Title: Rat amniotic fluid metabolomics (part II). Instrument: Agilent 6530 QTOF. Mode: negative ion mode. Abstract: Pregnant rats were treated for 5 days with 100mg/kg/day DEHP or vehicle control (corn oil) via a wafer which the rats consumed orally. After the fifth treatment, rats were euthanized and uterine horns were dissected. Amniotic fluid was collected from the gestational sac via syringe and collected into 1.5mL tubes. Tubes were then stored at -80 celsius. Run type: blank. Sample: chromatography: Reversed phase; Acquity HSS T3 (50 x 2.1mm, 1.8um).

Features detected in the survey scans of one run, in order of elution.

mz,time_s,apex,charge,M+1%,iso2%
373.004,33,4.0e3,-,-,-
172.941,33,3.7e3,-,-,-
329.038,33,2.9e3,-,-,-
614.866,33,1.9e3,-,-,-
131.082,34,3.7e3,-,-,-
546.878,34,2.5e3,-,-,-
590.859,34,2.4e3,-,-,-
604.835,34,2.1e3,-,-,-
664.786,34,1.8e3,-,-,-
172.022,34,1.7e3,-,-,-
222.049,35,4.6e3,-,-,-
296.801,35,2.3e3,-,-,-
131.038,36,4.2e3,-,-,-
840.659,36,2.5e3,-,-,-
856.630,36,2.5e3,-,-,-
842.654,36,2.4e3,-,-,-
780.691,36,1.9e3,-,-,-
174.046,37,1.1e4,-,-,-
724.726,37,2.5e3,-,-,-
838.657,37,2.3e3,-,-,-
662.770,37,1.9e3,-,-,-
782.698,37,1.8e3,-,-,-
955.966,38,7.2e3,1,25,36
753.011,38,2.8e3,-,-,-
162.979,39,2.3e3,-,-,-
715.036,39,4.5e3,1,36,-
693.052,40,8.0e3,1,30,-
817.127,40,7.5e3,1,37,-
709.028,40,5.1e3,1,35,29
839.113,40,5.0e3,1,39,-
833.101,40,3.1e3,-,-,-
855.081,40,2.7e3,-,-,-
877.070,40,2.2e3,-,-,-
883.082,40,1.8e3,-,-,-
660.080,40,1.5e3,-,-,-
769.059,40,1.8e3,-,-,-
687.041,41,7.2e3,1,32,-
985.165,41,5.9e3,1,43,17
811.116,41,2.7e3,-,-,-
681.034,41,2.1e3,-,-,-
979.160,41,7.9e3,1,36,28
112.986,41,6.2e3,-,-,-
747.068,41,3.6e3,1,24,-
667.053,41,2.7e3,-,-,-
763.043,41,2.0e3,-,-,-
995.131,41,1.9e3,1,56,-
533.023,41,1.7e3,-,-,-
543.012,42,6.7e3,-,-,-
250.930,42,4.9e3,-,-,-
571.002,42,2.3e3,-,-,-
811.130,42,2.0e3,-,-,-
695.073,42,1.7e3,-,-,-
841.132,42,9.6e3,1,27,-
819.147,42,8.5e3,1,34,-
521.029,42,7.6e3,1,23,-
741.062,42,4.2e3,-,-,-
835.120,42,2.6e3,1,42,-
461.075,42,2.1e3,-,-,-
719.077,42,1.7e3,-,-,-
310.930,42,1.6e3,-,-,-
725.086,43,9.9e3,-,-,-
974.167,43,1.5e3,-,-,-
972.137,44,5.1e3,-,-,-
959.172,44,5.8e3,1,37,-
914.202,44,1.5e3,-,-,-
673.052,45,1.6e3,-,-,-
951.165,45,3.3e3,1,47,28
983.124,46,2.3e3,1,67,-
974.153,46,2.0e3,1,81,-
950.153,46,3.1e3,-,-,-
961.160,46,1.9e3,-,-,-
85.075,47,8.9e3,-,-,-
913.211,47,5.4e3,1,35,15
981.146,47,2.5e3,-,-,-
988.111,48,1.5e3,-,-,-
460.076,48,8.8e3,1,26,-
294.048,48,3.7e3,-,-,-
254.939,48,3.5e3,-,-,-
669.025,48,3.2e3,1,55,-
354.954,48,1.9e3,1,34,-
126.959,49,9.6e3,-,-,-
315.003,49,9.0e3,1,15,-
269.044,49,5.5e3,-,-,-
973.146,49,4.7e3,-,-,-
556.991,49,3.6e3,-,-,-
306.992,49,2.8e3,-,-,-
104.982,49,2.4e3,-,-,-
985.165,49,2.2e3,-,-,-
505.056,49,2.1e3,-,-,-
667.051,49,2.0e3,-,-,-
96.931,49,8.3e3,-,-,-
306.894,49,2.3e3,-,-,-
741.061,49,1.8e3,-,-,-
304.892,49,1.5e3,-,-,-
314.025,50,1.1e4,-,-,-
69.002,50,4.6e3,-,-,-
165.968,50,4.0e3,-,-,-
458.036,50,3.3e3,-,-,-
225.970,50,3.1e3,-,-,-
255.979,50,1.6e3,-,-,-
